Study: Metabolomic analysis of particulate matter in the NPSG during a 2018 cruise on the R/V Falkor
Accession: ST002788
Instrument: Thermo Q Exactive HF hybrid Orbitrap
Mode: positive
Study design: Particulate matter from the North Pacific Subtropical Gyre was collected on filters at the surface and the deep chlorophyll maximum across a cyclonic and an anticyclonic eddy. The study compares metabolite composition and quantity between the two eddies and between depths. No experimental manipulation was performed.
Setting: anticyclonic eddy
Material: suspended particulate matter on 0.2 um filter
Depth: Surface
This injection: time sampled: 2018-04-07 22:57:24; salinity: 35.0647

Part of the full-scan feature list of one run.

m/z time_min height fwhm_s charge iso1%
782.736 20.90 1.8e5 29 - -
443.905 20.90 1.7e5 10 - -
582.840 20.90 1.7e5 4 - -
128.817 20.90 1.5e5 19 - -
334.865 20.90 1.4e5 9 - -
783.778 20.91 2.8e5 51 - -
761.294 20.91 2.8e5 14 - -
719.303 20.91 2.6e5 44 - -
865.786 20.91 2.4e5 19 - -
876.778 20.91 2.1e5 18 - -
129.031 20.91 1.9e5 33 - -
664.789 20.91 1.9e5 41 - -
253.932 20.91 1.8e5 24 - -
532.834 20.91 1.7e5 13 - -
803.286 20.94 2.3e5 30 2 73
814.276 20.94 2.0e5 13 - -
90.526 20.94 1.6e5 16 - -
209.942 20.94 1.5e5 11 - -
88.076 20.94 1.3e5 4 - -
572.851 20.95 3.3e5 71 - -
877.748 20.95 3.3e5 48 - -
792.794 20.95 2.5e5 23 - -
129.062 20.95 2.4e5 14 - -
688.303 20.95 1.5e5 12 - -
647.781 20.97 2.7e5 63 - -
166.065 20.97 1.6e5 8 - -
622.358 20.98 3.2e5 35 - -
386.888 20.98 2.5e5 41 - -
186.957 20.98 2.1e5 61 - -
554.815 21.00 3.6e5 29 - -
593.330 21.00 3.2e5 9 - -
602.849 21.00 3.2e5 36 - -
706.841 21.00 3.1e5 41 - -
542.321 21.00 2.7e5 14 - -
578.833 21.00 2.1e5 13 - -
253.105 21.00 1.9e5 122 - -
821.760 21.00 1.8e5 6 - -
779.769 21.00 1.8e5 11 - -
421.870 21.01 1.9e5 10 - -
616.816 21.01 1.7e5 26 - -
128.845 21.03 2.6e5 11 - -
876.276 21.03 2.5e5 33 - -
856.267 21.03 1.7e5 7 - -
448.888 21.03 1.4e5 23 - -
637.796 21.04 3.5e5 45 1 52
872.772 21.04 3.0e5 14 - -
624.831 21.04 2.9e5 15 - -
832.815 21.04 2.1e5 11 - -
782.736 21.04 1.4e5 6 - -
773.756 21.06 3.3e5 44 - -
845.276 21.06 2.5e5 41 - -
475.874 21.06 2.4e5 13 - -
765.743 21.06 2.3e5 6 - -
874.804 21.06 1.7e5 4 - -
266.929 21.06 1.5e5 7 - -
124.044 21.06 1.4e5 5 - -
129.062 21.07 2.7e5 32 - -
668.294 21.07 2.6e5 18 - -
248.931 21.07 2.0e5 86 - -
529.357 21.07 1.8e5 15 - -
802.316 21.07 1.8e5 11 - -
768.780 21.07 1.8e5 6 - -
622.858 21.07 1.7e5 7 - -
237.110 21.07 1.6e5 8 - -
780.838 21.07 1.6e5 38 - -
253.962 21.07 1.6e5 8 - -
635.822 21.07 1.5e5 19 - -
80.954 21.07 1.0e5 11 - -
560.358 21.09 2.9e5 31 - -
666.821 21.09 2.6e5 25 - -
360.922 21.09 1.7e5 21 - -
726.788 21.09 1.5e5 9 - -
227.291 21.10 2.3e5 11 - -
213.939 21.12 2.3e5 63 - -
657.304 21.12 2.1e5 34 - -
660.779 21.12 2.0e5 29 - -
845.775 21.12 2.0e5 9 - -
83.536 21.12 1.8e5 11 - -
736.747 21.12 1.6e5 10 - -
96.958 21.12 1.4e5 6 - -
531.833 21.13 3.2e5 47 - -
624.330 21.13 3.2e5 11 - -
696.853 21.13 3.1e5 54 - -
571.348 21.13 2.8e5 28 - -
740.817 21.13 2.3e5 31 - -
520.339 21.13 2.2e5 8 - -
794.804 21.13 1.5e5 8 - -
83.038 21.13 1.2e5 5 - -
82.027 21.15 1.2e5 7 - -
730.295 21.16 3.0e5 15 - -
227.294 21.16 2.3e5 13 - -
700.798 21.16 1.8e5 32 - -
637.297 21.16 1.4e5 6 - -
708.313 21.17 3.5e5 26 - -
721.778 21.17 2.4e5 50 - -
795.738 21.17 2.3e5 23 - -
64.987 21.17 2.1e5 24 - -
315.907 21.17 2.0e5 79 - -
719.803 21.17 1.8e5 4 - -
253.932 21.17 1.7e5 24 - -
